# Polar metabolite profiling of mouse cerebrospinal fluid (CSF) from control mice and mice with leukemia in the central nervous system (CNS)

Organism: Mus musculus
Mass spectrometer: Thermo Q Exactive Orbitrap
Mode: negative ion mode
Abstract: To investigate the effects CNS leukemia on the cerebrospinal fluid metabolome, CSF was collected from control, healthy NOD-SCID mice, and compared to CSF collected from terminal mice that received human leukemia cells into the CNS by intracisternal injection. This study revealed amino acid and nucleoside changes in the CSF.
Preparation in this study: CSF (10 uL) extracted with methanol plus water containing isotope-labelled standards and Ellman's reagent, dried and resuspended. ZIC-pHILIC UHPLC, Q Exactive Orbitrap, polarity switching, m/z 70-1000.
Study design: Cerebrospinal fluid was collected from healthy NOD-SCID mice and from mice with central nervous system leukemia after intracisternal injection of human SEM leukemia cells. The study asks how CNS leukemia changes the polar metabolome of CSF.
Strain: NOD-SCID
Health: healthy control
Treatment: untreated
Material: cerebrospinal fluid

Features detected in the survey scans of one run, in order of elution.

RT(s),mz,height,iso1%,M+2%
107,719.145,1.3e6,-,-
107,868.987,1.2e6,-,-
107,154.996,1.2e6,-,-
107,798.254,1.1e6,43,-
107,323.169,9.8e5,-,-
107,485.992,8.1e5,-,-
107,218.986,7.8e5,-,-
107,325.148,7.5e5,-,-
107,516.030,6.7e5,-,-
107,309.985,5.8e5,-,-
107,242.020,5.3e5,-,-
107,278.984,4.7e5,-,-
107,293.143,4.4e5,-,-
108,341.061,6.8e5,-,-
109,276.988,5.0e6,-,-
109,420.034,4.7e6,20,13
109,180.013,3.8e6,-,-
109,248.080,3.7e6,40,-
109,749.194,3.6e6,40,-
109,878.977,2.4e6,39,-
109,815.032,1.7e6,-,-
109,305.019,1.6e6,-,-
109,154.003,1.4e6,-,-
109,269.122,1.4e6,-,-
109,179.017,1.3e6,-,-
109,226.009,1.2e6,-,-
109,398.231,1.2e6,-,-
109,388.061,1.1e6,-,-
109,707.144,1.1e6,-,-
109,237.117,1.1e6,-,-
109,269.212,1.0e6,-,-
109,94.224,9.8e5,-,-
109,416.948,8.6e5,-,-
109,76.575,8.1e5,-,-
109,281.143,8.1e5,-,-
109,486.940,7.6e5,-,-
109,583.361,7.5e5,-,-
109,341.181,7.3e5,-,-
109,135.986,6.8e5,-,-
109,277.145,6.3e5,-,-
109,327.181,6.2e5,-,-
109,243.011,6.1e5,-,-
109,110.991,6.1e5,-,-
110,391.025,2.6e6,32,-
110,259.985,2.1e6,-,-
110,283.138,1.9e6,27,-
110,506.979,1.7e6,-,-
110,337.013,1.1e6,-,-
110,290.990,9.5e5,-,-
110,275.980,4.8e6,-,-
110,408.981,4.7e6,14,30
110,94.114,4.6e6,-,-
110,295.138,4.1e6,24,-
110,260.993,3.2e6,14,-
110,94.113,2.9e6,-,-
110,123.999,2.4e6,-,-
110,309.154,2.4e6,-,-
110,280.953,2.4e6,-,-
110,224.002,2.1e6,-,-
110,257.990,1.8e6,-,-
110,294.179,1.8e6,-,-
110,105.751,1.8e6,-,-
110,209.086,1.8e6,-,-
110,426.988,1.8e6,-,-
110,185.969,1.7e6,-,-
110,94.226,1.6e6,-,-
110,382.998,1.6e6,-,-
110,281.122,1.4e6,-,-
110,168.966,1.4e6,-,-
110,239.060,1.4e6,-,-
110,122.991,1.3e6,-,-
110,633.092,1.3e6,-,-
110,422.767,1.2e6,-,-
110,94.753,1.2e6,-,-
110,210.041,1.2e6,-,-
110,151.981,1.2e6,-,-
110,724.161,1.1e6,-,-
110,269.131,1.1e6,-,-
110,673.159,1.0e6,-,-
110,346.033,9.7e5,-,-
110,239.129,9.3e5,-,-
110,249.153,9.0e5,-,-
110,394.007,8.3e5,-,-
110,693.132,7.5e5,-,-
110,420.238,7.3e5,-,-
110,80.131,7.1e5,-,-
110,647.107,7.0e5,-,-
110,373.992,7.0e5,-,-
110,355.196,6.9e5,-,-
110,391.216,6.1e5,-,-
110,150.015,5.6e5,-,-
110,255.106,5.0e5,-,-
112,353.975,8.7e5,-,-
112,334.002,7.2e5,-,-
112,311.150,4.8e5,-,-
112,305.975,2.3e6,-,-
112,226.006,2.0e6,-,-
112,199.170,1.4e6,-,-
112,378.812,1.1e6,-,-
112,354.197,1.1e6,-,-
